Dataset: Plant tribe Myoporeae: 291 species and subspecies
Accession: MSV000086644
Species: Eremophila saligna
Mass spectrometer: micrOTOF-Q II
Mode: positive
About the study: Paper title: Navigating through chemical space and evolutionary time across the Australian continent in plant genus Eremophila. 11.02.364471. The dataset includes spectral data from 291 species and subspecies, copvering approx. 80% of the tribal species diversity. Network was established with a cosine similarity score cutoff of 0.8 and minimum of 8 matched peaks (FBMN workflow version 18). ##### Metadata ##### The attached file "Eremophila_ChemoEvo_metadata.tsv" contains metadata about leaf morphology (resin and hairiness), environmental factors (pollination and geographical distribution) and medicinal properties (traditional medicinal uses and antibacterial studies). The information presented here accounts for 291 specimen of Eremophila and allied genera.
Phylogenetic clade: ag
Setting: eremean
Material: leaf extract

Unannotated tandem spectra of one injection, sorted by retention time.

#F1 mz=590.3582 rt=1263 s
573.3387=4
556.3393=6
555.3221=14
361.2296=3
343.2225=5
303.2328=3
296.1233=5
295.1127=13
277.1081=14
262.2253=3
261.2224=10
259.1017=11
243.1076=3
241.0810=3
213.1184=4
204.1317=3
196.1049=12
195.1004=100
189.1062=4
183.0658=7
178.0938=5
177.0904=14
159.1243=3
159.0841=5
151.0760=3
149.0950=5
97.0277=4
85.0641=16

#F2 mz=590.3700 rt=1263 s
556.3376=17
555.3284=23
360.2301=6
343.2181=6
296.1553=5
295.1185=25
277.1035=20
262.2176=5
261.2254=9
260.0889=6
259.1047=7
249.1131=8
197.1047=6
196.1061=25
195.1022=100
184.0676=7
183.0634=14
178.0984=5
177.1387=5
177.0912=41
159.0803=11
121.1010=6
85.0639=23
81.0696=5

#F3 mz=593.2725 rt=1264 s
593.2776=100
591.2665=17
590.9754=6
556.3174=4
259.1080=4
243.1292=3
216.1000=4
196.1091=6
195.0986=19

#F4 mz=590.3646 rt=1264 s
575.3817=5
557.3412=4
556.3415=8
555.3317=15
520.3957=4
501.3142=5
472.8568=4
362.2341=4
361.2474=11
296.1268=5
295.1195=15
277.1017=14
261.2338=5
249.1130=5
231.1145=6
213.1149=4
196.1021=17
195.1003=100
187.1745=5
183.0804=5
179.0699=5
177.0920=23
160.0873=5
159.0795=6
149.0969=11
133.0984=4
131.1083=8
85.0667=12

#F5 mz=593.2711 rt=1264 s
593.2747=100
591.4365=3
591.3186=6
591.2612=8
556.3359=2
512.8063=1
261.2225=1
218.1221=1
196.1411=2
196.1001=5
195.0990=5
183.0607=2
178.0986=2
177.0897=2
85.0678=2

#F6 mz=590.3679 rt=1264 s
556.3410=10
555.4128=6
555.3337=15
519.3116=7
473.3435=4
343.2207=5
303.2364=4
303.1887=4
296.1146=6
295.1091=10
277.1108=8
262.2249=6
261.2172=17
259.0957=9
233.1231=5
207.1096=5
196.1062=10
195.1022=100
183.0697=13
177.0899=29
159.0798=9
149.0938=8
135.0916=6
85.0621=14
83.0525=4

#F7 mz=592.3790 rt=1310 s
558.3533=6
557.3584=13
345.2441=4
305.2254=5
295.1169=9
281.2593=4
278.1146=5
277.1094=11
264.2351=5
259.0970=13
233.1070=4
196.1033=16
195.1030=100
183.0665=8
177.0910=22
159.0773=4
149.0957=5
101.0768=7
85.0649=11

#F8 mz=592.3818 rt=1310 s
558.3539=7
557.3529=19
540.3834=6
539.3638=5
345.2606=8
295.1180=13
277.1194=12
263.2384=14
261.2331=5
259.1004=6
231.0930=6
196.1032=14
195.1000=100
184.0635=6
183.0643=13
177.0905=23
159.0861=6
149.0932=11
133.1098=7
85.0642=19

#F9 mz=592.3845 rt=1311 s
573.2568=4
558.3530=5
557.3517=10
295.1218=12
277.1052=20
264.2349=4
263.2334=6
259.0990=6
196.1171=9
195.1018=100
183.0660=11
178.0865=5
177.0926=21
159.0968=6
149.0900=4
133.0991=4
85.0666=13

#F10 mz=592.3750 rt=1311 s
558.3941=8
557.3671=14
373.8719=6
321.2849=5
295.1157=16
277.1036=20
263.2346=14
259.0948=7
249.1131=9
235.0964=5
231.1040=9
196.1058=20
195.1002=100
183.0669=8
177.0902=21
165.0981=5
159.0787=10
149.0969=7
85.0643=13

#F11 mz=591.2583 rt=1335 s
591.2634=100
277.1275=4
193.0856=4

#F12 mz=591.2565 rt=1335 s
591.2651=100
531.2196=4
437.1954=3
304.0415=4

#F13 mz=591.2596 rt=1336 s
591.2599=100
313.2700=4
259.0968=3
195.1056=6

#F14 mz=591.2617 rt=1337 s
591.2597=100
301.1038=4
295.1066=4
249.1416=3
195.0979=4
163.0733=2

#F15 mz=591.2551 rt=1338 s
591.2615=100
589.4460=3
531.2279=5
315.0836=3
277.1125=3
195.1009=4
81.0702=3

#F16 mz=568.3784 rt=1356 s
534.3350=8
533.3250=10
295.1110=11
278.1109=6
277.1097=18
260.1726=5
260.0997=12
259.1671=7
259.0966=20
249.1119=9
241.0903=8
196.1024=8
195.1920=8
195.1017=100
177.0928=30
159.0766=16
149.0947=9
137.1323=5
85.0647=16

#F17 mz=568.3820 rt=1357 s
534.4159=6
534.3406=11
533.3445=26
295.1802=7
295.1155=19
278.1024=6
277.1088=23
260.1000=6
259.0947=17
249.1199=6
241.0791=5
239.2513=5
231.1037=6
196.1465=5
196.1077=8
195.1021=100
184.0611=6
183.0633=14
178.0897=7
177.1205=16
177.0908=29
176.9626=5
162.0792=6
159.0823=10
149.0957=5
131.0822=8
122.0722=5
85.0640=26

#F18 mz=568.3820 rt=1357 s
534.3582=19
533.4655=4
533.3553=27
296.1254=4
295.1181=8
278.1160=11
277.1376=15
277.1069=17
267.1294=4
261.1039=4
259.0939=18
241.0867=6
239.2377=4
235.0988=5
196.1051=18
195.1013=100
183.0626=11
178.0934=6
177.0914=27
160.0789=4
159.0827=8
149.0939=7
131.0843=7
85.9933=5
85.0656=20
81.0701=7
67.0548=4

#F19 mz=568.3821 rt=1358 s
544.0233=3
534.3530=9
533.3479=24
313.1222=3
295.1196=13
278.1180=4
277.1032=17
259.0947=13
249.1118=4
241.0914=4
231.1106=5
196.1035=7
195.1014=100
183.0658=6
178.0939=7
177.0901=36
159.0809=12
151.1463=3
149.1015=9
133.1041=3
131.0922=3
85.0651=23
71.0845=3

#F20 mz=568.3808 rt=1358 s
535.3543=4
534.5120=3
534.3556=15
533.3426=32
313.1455=3
295.1159=15
277.1062=19
259.0940=9
249.1172=6
241.0811=3
239.2763=3
235.1163=3
213.0864=4
197.1098=3
196.1048=16
195.1031=100
193.0788=2
184.0836=3
183.0628=12
178.0988=4
177.0936=26
160.0791=4
159.0804=7
149.0928=7
131.0834=3
125.1417=3
97.0257=3
85.0641=22

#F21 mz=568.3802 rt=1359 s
551.3815=3
535.3622=3
534.3409=5
533.3458=26
296.1609=3
295.1192=11
278.1058=3
277.1065=13
260.0999=2
259.0948=10
249.1123=4
239.2386=6
235.0891=2
196.1045=11
195.1021=100
183.0656=9
178.1141=2
177.0915=22
159.0807=7
149.0947=2
133.1096=2
131.1189=2
85.0987=2
85.0648=25
79.0543=2

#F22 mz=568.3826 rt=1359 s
534.3513=11
533.3510=18
295.1185=10
279.1284=2
277.1076=16
260.0974=2
259.0909=9
249.1113=5
235.1147=3
213.0920=3
196.1055=12
195.1028=100
183.0664=6
177.0922=16
165.1520=2
159.0823=8
149.0943=5
133.1011=2
131.0883=3
101.0201=2
97.0596=3
95.0862=2
89.0622=3
85.0644=18

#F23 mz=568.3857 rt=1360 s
551.3513=2
534.3561=7
533.4863=3
533.3469=25
295.1182=12
278.1070=4
277.1110=13
267.1305=3
259.0967=14
249.1120=3
197.1074=4
196.1072=12
195.1017=100
183.0697=8
178.0984=4
177.0932=21
159.0818=3
149.0950=4
131.0868=2
86.0677=4
85.0636=22

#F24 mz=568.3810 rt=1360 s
551.4116=3
535.3583=4
534.4264=3
534.3436=10
533.3506=25
295.1149=13
278.1089=3
277.1086=18
259.0971=8
250.1494=4
249.1080=4
241.0836=5
239.2356=5
236.1019=2
197.1075=3
196.1013=7
195.1009=100
183.0668=10
178.0966=3
177.0953=17
159.0807=7
149.0967=7
131.0827=5
85.0646=20

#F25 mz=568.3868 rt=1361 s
548.4217=3
535.3419=4
534.3597=11
533.3458=23
296.1303=5
295.1169=14
278.1047=3
277.1125=16
259.0966=9
249.1064=4
241.0849=4
231.0976=5
196.1048=16
195.1010=100
183.0644=10
177.0930=20
159.0867=4
149.0957=7
85.0642=20

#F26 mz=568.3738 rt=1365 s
534.3534=13
533.3462=43
317.1205=4
313.2086=4
295.1710=5
295.1161=20
278.1037=10
277.1864=4
277.1117=18
259.1312=9
259.0966=15
249.1123=7
239.2327=5
231.1049=6
207.1164=5
196.1050=14
195.1015=100
183.0719=7
177.0900=21
159.0796=12
149.0945=6
85.0637=23

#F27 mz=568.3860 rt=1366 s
536.3619=5
534.3586=14
533.3571=39
323.2199=6
296.1380=4
295.1184=16
277.1122=15
259.0984=10
250.1225=9
249.1105=10
241.0805=4
231.0959=7
215.1176=5
213.0821=4
207.0952=6
203.1197=4
196.1036=14
195.1018=100
183.0650=20
178.0906=7
177.0918=25
149.0932=6
85.0681=15

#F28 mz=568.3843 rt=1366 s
551.3359=4
535.3384=4
534.3613=13
533.3477=33
295.1166=30
277.1129=9
259.0961=13
249.1092=4
239.2354=4
233.1121=5
207.0989=3
203.0827=4
196.1028=7
195.1017=100
183.0640=10
179.0803=5
177.0909=21
160.0910=4
159.0781=9
149.0964=4
107.0822=4
101.0277=4
97.0266=4
85.0646=25

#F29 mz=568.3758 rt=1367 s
534.3521=15
533.3507=30
296.1224=4
295.1143=19
277.1058=15
259.0987=14
250.1122=4
249.1683=3
249.1107=8
239.2906=4
231.1008=4
215.1011=3
207.1035=3
196.1078=17
195.1015=100
193.0786=3
183.0665=8
177.0890=19
161.0614=4
159.0804=7
149.0935=3
131.0900=5
85.0649=19
83.0464=3

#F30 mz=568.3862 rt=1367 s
535.4570=5
534.3513=20
533.3433=53
295.1192=17
277.1060=23
259.0926=13
250.1165=6
249.1124=16
241.0880=7
231.1006=5
219.1445=6
196.1037=12
195.2133=5
195.1022=100
183.0732=6
178.0956=9
177.0908=18
159.0816=12
131.0793=6
85.0651=32

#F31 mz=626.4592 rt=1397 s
314.1363=13
313.1275=40
312.1404=6
311.2946=6
295.1199=11
277.1120=21
253.1115=10
241.0952=6
237.1079=13
207.0975=5
196.1085=10
195.1030=100
177.0905=7
111.1306=5
97.1025=6
85.0660=7
83.0876=6

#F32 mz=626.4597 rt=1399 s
577.6685=5
314.1353=16
313.1280=55
296.1261=5
295.1107=11
277.1093=13
259.1128=7
253.1051=11
237.1071=11
196.1045=16
195.1008=100
183.0995=4
177.0844=11
167.1927=4
125.1371=5
85.0650=7

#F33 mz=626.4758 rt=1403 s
330.1504=6
314.1392=8
313.1300=63
295.1459=16
295.1201=8
277.1066=14
254.1039=7
253.1102=9
237.1154=9
211.0979=8
196.1080=9
195.1029=100
177.0961=7
167.1659=5
97.1012=5
85.0644=13

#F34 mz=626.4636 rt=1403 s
330.1457=4
315.1348=5
314.1274=15
313.1258=42
311.3181=5
295.1231=4
279.1852=4
278.1126=7
277.1095=13
267.1190=6
255.1161=5
253.1729=4
253.1045=18
249.1146=4
237.1111=13
211.2695=4
211.0968=5
197.2226=4
196.1060=19
195.1030=100
193.0836=4
184.0914=3
177.0921=7
149.1074=4
111.1182=10
97.1000=6
85.0671=4
71.0854=4

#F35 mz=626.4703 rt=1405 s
415.3448=4
314.1346=5
313.1299=66
295.1174=15
277.1030=19
255.1228=5
254.1093=5
253.1083=12
237.1099=11
231.1124=4
211.0945=7
201.1009=4
196.1047=15
195.1010=100
177.0878=5
167.1849=4
153.1601=4
139.1468=4
133.0961=5
125.1335=4
111.1139=4
85.0637=15
71.0827=4

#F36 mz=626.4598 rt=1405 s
330.1858=6
315.1357=5
314.1340=4
313.1276=50
295.1184=17
277.1057=22
255.1252=4
253.1097=16
237.1112=11
231.1591=4
231.1230=4
211.1021=6
196.1054=17
195.1025=100
125.1320=5
111.1128=7
97.1041=4
85.0650=10

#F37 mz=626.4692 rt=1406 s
331.1650=5
330.1615=4
314.1248=15
313.1309=57
311.2901=4
295.1188=13
277.1059=16
259.1061=3
254.1052=3
253.1078=17
237.1114=14
235.0897=4
231.1054=4
196.1051=20
195.1028=100
193.0890=3
183.0658=4
177.0901=3
177.0663=3
159.0845=4
131.0947=4
125.1292=6
111.1103=5
97.1004=3
85.1016=3
85.0653=10

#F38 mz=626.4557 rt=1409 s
330.1600=5
314.1308=8
313.1278=44
311.2875=3
295.1175=12
283.1487=3
277.1080=13
259.0910=4
255.1189=5
254.1186=6
253.1065=13
249.1106=5
237.1201=9
231.1025=5
219.1036=2
211.0991=4
207.1189=3
196.1065=8
195.1013=100
183.0677=4
177.0902=9
167.0646=3
125.1329=3
111.1166=5
99.1171=3
85.0664=6
83.0882=4
71.0842=4

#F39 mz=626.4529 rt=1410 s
330.1546=5
314.1252=9
313.1319=47
296.1130=3
295.1165=12
277.1072=13
259.0898=5
253.1046=10
249.1147=5
237.1118=10
231.0978=3
211.0997=5
201.0722=3
196.1075=9
195.1797=4
195.1023=100
193.0880=3
177.0907=7
159.0823=3
133.1067=2
125.1282=3
113.1344=3
111.1164=4
97.0994=4
85.1042=3
85.0674=8
83.0835=3
71.0888=3

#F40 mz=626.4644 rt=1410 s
330.1612=3
315.1257=3
314.1313=11
313.1307=53
312.1900=4
312.1400=4
296.1260=4
295.1185=15
278.1049=3
277.1072=27
259.0958=5
255.1306=7
254.1366=5
254.1064=3
253.1088=22
237.1131=8
225.1105=3
211.0963=5
196.1026=15
195.1010=100
177.0926=6
149.1030=5
139.1449=3
97.0995=7
85.1019=3
85.0657=10
83.0845=5
71.0866=4

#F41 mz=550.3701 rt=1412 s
295.1261=9
279.3076=7
279.1093=6
278.1059=29
277.1091=100
260.0984=14
259.0995=73
249.1113=6
242.0926=9
241.0928=21
239.2470=9
232.1358=6
231.1060=16
213.0903=8
193.0834=17
185.0882=6
179.0724=6
165.0932=14
161.0592=6
119.0863=9
97.0283=10
95.0462=5

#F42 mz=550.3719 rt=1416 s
295.1154=6
279.1364=10
278.1122=12
277.1050=100
260.0986=15
259.1049=63
241.0863=27
231.1060=11
213.0884=12
197.0956=8
193.0877=7
179.0640=5
167.0747=7
165.0897=13
161.0586=7
121.0988=6

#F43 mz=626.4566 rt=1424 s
330.1615=5
314.1259=10
313.1258=52
296.1350=5
295.1199=16
277.1078=17
255.1193=6
253.1048=9
237.1116=13
211.0932=11
196.1072=15
195.1019=100
177.0928=8
111.1193=7
99.1146=5
85.0667=11

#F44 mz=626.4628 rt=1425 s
330.1469=6
315.1304=4
314.1349=14
313.1279=65
311.2773=6
296.1209=5
295.1558=7
295.1061=7
278.1108=6
277.1061=15
255.1186=5
254.1037=5
253.1047=9
237.1138=11
235.1138=6
229.1099=5
196.1053=9
195.1038=100
177.0972=11
125.1283=9
99.1176=4
97.1061=5
85.0659=12
71.0875=7

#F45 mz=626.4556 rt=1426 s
337.0929=4
330.1637=8
314.1306=10
313.1289=42
296.1315=5
295.1155=9
277.1118=12
255.1188=9
254.1064=3
253.1092=14
237.1161=4
231.1571=4
207.1029=3
197.1031=4
196.1064=14
195.1786=4
195.1009=100
193.0791=4
183.0645=4
177.1575=4
177.1235=4
177.0891=7
134.1199=4
113.1295=6
97.1013=5
85.1029=4
85.0630=7
71.0816=4

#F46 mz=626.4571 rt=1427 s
587.7358=3
330.1602=7
315.1273=4
314.1331=8
313.1310=50
311.2913=4
295.1257=7
277.1068=21
255.1278=4
253.1136=12
249.1126=3
237.1103=9
231.1168=3
219.0970=4
211.1014=7
196.1035=15
195.1017=100
185.1064=4
177.0896=5
159.0802=5
111.1200=4
109.0580=3
85.0641=4

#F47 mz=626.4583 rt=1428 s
397.7486=5
331.1628=4
330.1549=9
314.1296=11
313.1336=76
297.3227=3
295.1229=14
277.1106=19
255.1175=5
253.1050=21
249.1139=5
237.1144=9
225.1083=3
211.0986=7
196.1052=18
195.1032=100
177.1069=4
141.1634=6
113.1257=4
111.1141=6
97.0988=4
85.0652=5

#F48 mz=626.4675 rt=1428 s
436.1249=3
330.1992=2
330.1534=5
315.1541=3
314.1389=3
313.1319=50
312.1416=2
296.1263=3
295.1186=7
278.1057=3
277.1102=9
259.1013=3
255.1271=3
253.1094=9
249.1150=6
237.1097=9
231.1209=3
211.0965=7
202.0760=2
197.1143=2
196.1048=14
195.1014=100
177.0893=6
131.0815=3
125.1365=4
111.1183=3
85.0968=4
85.0644=5

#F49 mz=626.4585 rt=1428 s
331.1758=3
330.1609=5
314.1282=9
313.1288=48
296.1267=4
295.1230=10
277.1086=12
267.1223=2
259.0968=5
255.1263=6
253.1049=14
238.1097=3
237.1150=5
232.1117=2
211.1028=4
208.1051=3
207.0985=2
196.1082=10
195.1014=100
177.0948=4
159.1202=2
99.1158=2
99.0385=2
97.1086=3
85.0666=8

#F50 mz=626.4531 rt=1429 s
404.7335=2
331.1574=3
330.1542=9
314.1332=7
313.1281=57
312.1559=3
297.1306=4
295.1194=11
279.1101=5
277.1122=5
255.1250=3
254.1028=3
253.1102=11
249.1117=3
237.1121=8
235.0930=2
211.0928=7
196.1096=6
195.1019=100
185.0989=2
177.0909=5
159.0820=4
111.1162=2
97.1022=5
95.0530=2
85.1018=3
85.0642=4
83.0845=6

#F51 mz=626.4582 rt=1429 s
427.6715=3
331.1590=3
330.1505=13
314.1256=12
313.1276=51
295.1158=11
277.1071=12
255.1283=3
253.1035=13
249.1071=5
237.1110=11
231.1031=3
219.0979=3
211.1053=7
197.2266=3
197.1071=3
196.1049=12
195.1011=100
177.0919=4
175.0636=2
159.0794=3
127.1451=2
125.1332=4
111.1164=4
97.1058=5
85.0976=3
85.0651=4
71.0876=4
